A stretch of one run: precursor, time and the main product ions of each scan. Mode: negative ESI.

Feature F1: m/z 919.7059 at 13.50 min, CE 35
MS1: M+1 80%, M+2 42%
742.606 : 100 / 874.702 : 40 / 741.604 : 21 / 610.511 : 3 / 628.519 : 2 / 794.562 : 2 / 609.507 : 1 / 760.620 : 1 / 741.680 : 1

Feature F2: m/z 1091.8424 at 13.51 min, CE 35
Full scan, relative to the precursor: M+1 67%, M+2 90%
913.747 : 100 / 441.022 : 79 / 722.533 : 79 / 239.223 : 76 / 712.899 : 67 / 142.985 : 63 / 132.881 : 53 / 152.184 : 52 / 125.974 : 51 / 116.130 : 43 / 107.018 : 43

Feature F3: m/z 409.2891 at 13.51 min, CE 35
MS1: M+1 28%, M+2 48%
93.023 : 100 / 71.885 : 98 / 306.823 : 95 / 299.077 : 93 / 102.065 : 92 / 100.913 : 90

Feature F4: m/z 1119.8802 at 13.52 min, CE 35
942.784 : 100 / 941.779 : 25 / 1056.870 : 15 / 944.018 : 9 / 247.037 : 8 / 1020.224 : 8 / 409.852 : 8 / 147.903 : 7

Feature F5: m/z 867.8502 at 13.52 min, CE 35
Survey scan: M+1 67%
867.849 : 100 / 269.247 : 39 / 283.262 : 17 / 255.231 : 17 / 821.583 : 13 / 241.216 : 6 / 842.839 : 6 / 592.640 : 5 / 575.307 : 5 / 215.094 : 5 / 211.749 : 4 / 189.955 : 4 / 133.917 : 4 / 110.939 : 3

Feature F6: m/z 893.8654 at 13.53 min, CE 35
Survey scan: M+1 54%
893.865 : 100 / 269.247 : 28 / 283.263 : 15 / 255.231 : 11 / 281.247 : 8 / 649.641 : 7 / 396.239 : 7 / 645.402 : 7 / 305.867 : 7 / 432.513 : 7 / 328.118 : 7 / 436.413 : 7 / 458.153 : 6 / 195.806 : 6

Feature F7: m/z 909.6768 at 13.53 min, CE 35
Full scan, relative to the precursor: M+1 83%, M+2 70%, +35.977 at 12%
694.951 : 100 / 349.297 : 76 / 175.033 : 69 / 225.793 : 68 / 140.903 : 64 / 157.884 : 60 / 133.147 : 59 / 130.135 : 50 / 94.068 : 36

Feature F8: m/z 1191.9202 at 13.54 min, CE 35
1055.865 : 100 / 1013.821 : 99 / 997.794 : 20 / 860.789 : 15 / 471.087 : 15 / 443.541 : 15 / 694.148 : 14 / 373.680 : 13 / 132.170 : 11

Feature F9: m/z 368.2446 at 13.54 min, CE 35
224.076 : 100 / 324.091 : 92 / 296.097 : 80 / 176.159 : 41 / 354.416 : 40 / 156.998 : 39 / 93.014 : 37 / 92.031 : 36 / 174.132 : 36 / 210.889 : 35

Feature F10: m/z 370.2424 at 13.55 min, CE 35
112.985 : 100 / 333.318 : 38 / 301.933 : 37 / 84.878 : 34

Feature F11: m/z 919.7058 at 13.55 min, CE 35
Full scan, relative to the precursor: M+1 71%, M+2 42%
742.607 : 100 / 874.703 : 43 / 741.605 : 21 / 610.510 : 2 / 874.799 : 2 / 609.505 : 1 / 760.618 : 1 / 627.520 : 1 / 742.548 : 1

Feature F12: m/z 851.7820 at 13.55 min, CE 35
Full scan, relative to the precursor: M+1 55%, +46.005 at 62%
851.781 : 100 / 481.424 : 54 / 419.423 : 47 / 463.414 : 27 / 816.644 : 18 / 578.177 : 14 / 267.016 : 14 / 159.880 : 13 / 142.814 : 10 / 109.893 : 10 / 109.138 : 8

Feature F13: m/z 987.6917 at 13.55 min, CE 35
941.779 : 100 / 112.985 : 4 / 687.482 : 2 / 294.330 : 2 / 226.784 : 2 / 440.112 : 2 / 207.173 : 2 / 223.872 : 2 / 223.813 : 2 / 155.056 : 2 / 153.936 : 2 / 165.093 : 2 / 150.975 : 2 / 128.906 : 1

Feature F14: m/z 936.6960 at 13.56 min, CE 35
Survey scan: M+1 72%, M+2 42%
560.051 : 100 / 412.664 : 92 / 384.152 : 91 / 482.877 : 88 / 333.030 : 87 / 187.959 : 84 / 186.779 : 76 / 130.981 : 75 / 103.093 : 65 / 115.058 : 64 / 153.095 : 63 / 124.003 : 57

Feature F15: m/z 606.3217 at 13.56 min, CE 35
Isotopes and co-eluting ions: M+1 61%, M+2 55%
76.109 : 100 / 528.850 : 86 / 573.556 : 81 / 328.826 : 78 / 296.000 : 73 / 128.929 : 73 / 103.074 : 72 / 93.969 : 71 / 275.282 : 70 / 307.305 : 69 / 79.986 : 67

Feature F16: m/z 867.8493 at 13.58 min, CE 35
867.849 : 100 / 269.247 : 24 / 821.581 : 20 / 255.232 : 14 / 535.067 : 14 / 559.945 : 13 / 337.227 : 9 / 141.919 : 9 / 233.966 : 9 / 167.023 : 8 / 224.223 : 8 / 170.136 : 8 / 158.898 : 7 / 135.902 : 7 / 130.024 : 7 / 93.116 : 5 / 98.130 : 5 / 97.996 : 5

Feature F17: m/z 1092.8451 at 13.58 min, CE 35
1080.376 : 100 / 180.036 : 95 / 551.239 : 86 / 715.504 : 85 / 194.822 : 84 / 685.211 : 84 / 616.809 : 84 / 404.323 : 79 / 120.864 : 58

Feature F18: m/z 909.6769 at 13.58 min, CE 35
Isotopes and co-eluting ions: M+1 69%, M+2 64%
334.658 : 100 / 196.912 : 93 / 548.772 : 93 / 394.055 : 89 / 336.399 : 82 / 307.089 : 78 / 235.767 : 68

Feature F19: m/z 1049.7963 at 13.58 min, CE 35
749.672 : 100 / 622.372 : 91 / 572.167 : 83 / 468.241 : 81 / 372.960 : 76 / 415.024 : 75 / 123.072 : 65 / 158.046 : 63 / 103.983 : 61 / 183.801 : 61 / 134.945 : 60 / 151.036 : 57

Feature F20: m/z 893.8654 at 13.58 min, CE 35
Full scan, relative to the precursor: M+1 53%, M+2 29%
893.863 : 100 / 282.323 : 13 / 231.774 : 13 / 474.551 : 13 / 537.988 : 12 / 255.230 : 11 / 118.880 : 8 / 92.122 : 7 / 98.897 : 6

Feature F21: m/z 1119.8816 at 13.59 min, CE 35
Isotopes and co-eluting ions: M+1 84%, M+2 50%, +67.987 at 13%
942.783 : 100 / 941.780 : 14 / 278.290 : 8 / 847.631 : 8 / 265.184 : 8 / 256.803 : 7 / 784.714 : 7 / 409.069 : 7 / 162.013 : 6

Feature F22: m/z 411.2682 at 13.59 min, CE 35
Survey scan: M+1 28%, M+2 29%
78.918 : 100 / 152.068 : 36 / 272.947 : 36 / 231.911 : 34

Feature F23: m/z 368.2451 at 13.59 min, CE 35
324.092 : 100 / 224.076 : 94 / 250.181 : 42 / 277.718 : 40 / 148.117 : 36 / 93.951 : 34

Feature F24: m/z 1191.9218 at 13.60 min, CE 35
1055.865 : 100 / 1013.820 : 94 / 997.793 : 21 / 517.840 : 17 / 245.748 : 15 / 644.136 : 14 / 374.803 : 14 / 454.739 : 14 / 314.753 : 13 / 301.845 : 13 / 181.900 : 11 / 183.982 : 11 / 149.187 : 10 / 134.161 : 10

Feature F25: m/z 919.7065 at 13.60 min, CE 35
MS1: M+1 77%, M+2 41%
742.607 : 100 / 874.703 : 51 / 741.605 : 21 / 610.511 : 3 / 760.617 : 2 / 609.507 : 2 / 628.521 : 2 / 627.519 : 1 / 873.709 : 1 / 874.601 : 1

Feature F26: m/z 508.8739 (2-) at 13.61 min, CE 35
304.912 : 100 / 174.955 : 52 / 173.402 : 30 / 173.411 : 17 / 372.899 : 12 / 648.191 : 6 / 459.462 : 6 / 672.816 : 5 / 638.277 : 5 / 321.166 : 5 / 236.408 : 5 / 197.506 : 5 / 262.346 : 5 / 701.250 : 5 / 256.463 : 5 / 252.841 : 5 / 257.596 : 5 / 249.615 : 5

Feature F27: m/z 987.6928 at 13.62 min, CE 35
941.779 : 100 / 112.985 : 4 / 687.487 : 3 / 356.248 : 2 / 635.097 : 2 / 825.341 : 2 / 808.135 : 2 / 442.704 : 2 / 279.327 : 2 / 115.915 : 1 / 124.983 : 1 / 127.956 : 1

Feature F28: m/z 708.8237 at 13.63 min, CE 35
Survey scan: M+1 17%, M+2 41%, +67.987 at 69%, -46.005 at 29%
164.928 : 100 / 174.956 : 77 / 232.914 : 57 / 499.169 : 39 / 385.727 : 39 / 255.166 : 36 / 143.048 : 33 / 408.364 : 33 / 294.046 : 32 / 621.391 : 32

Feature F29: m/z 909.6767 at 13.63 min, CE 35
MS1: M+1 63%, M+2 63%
786.119 : 100 / 812.468 : 87 / 385.689 : 78 / 758.392 : 77 / 393.690 : 76 / 201.836 : 75 / 275.253 : 73 / 519.785 : 72 / 174.917 : 63 / 139.111 : 60 / 162.919 : 54 / 95.932 : 43

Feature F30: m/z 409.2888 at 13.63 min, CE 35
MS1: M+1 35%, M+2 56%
173.402 : 100 / 173.411 : 82 / 210.023 : 24 / 128.229 : 23 / 73.644 : 23 / 80.713 : 23 / 95.222 : 23 / 96.473 : 23 / 90.922 : 22 / 122.300 : 22 / 133.632 : 21 / 92.910 : 21 / 84.435 : 21

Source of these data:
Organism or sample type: Homo sapiens
Mass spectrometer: Obitrap ID-X Tribrid
Study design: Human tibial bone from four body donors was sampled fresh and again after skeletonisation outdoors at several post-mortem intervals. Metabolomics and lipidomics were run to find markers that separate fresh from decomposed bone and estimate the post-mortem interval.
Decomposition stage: Skeletonised
Material: tibial bone
Clinical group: deceased body donor
Method: HILIC, negative ESI, metabolomics
Time: 219 days post-mortem
Title: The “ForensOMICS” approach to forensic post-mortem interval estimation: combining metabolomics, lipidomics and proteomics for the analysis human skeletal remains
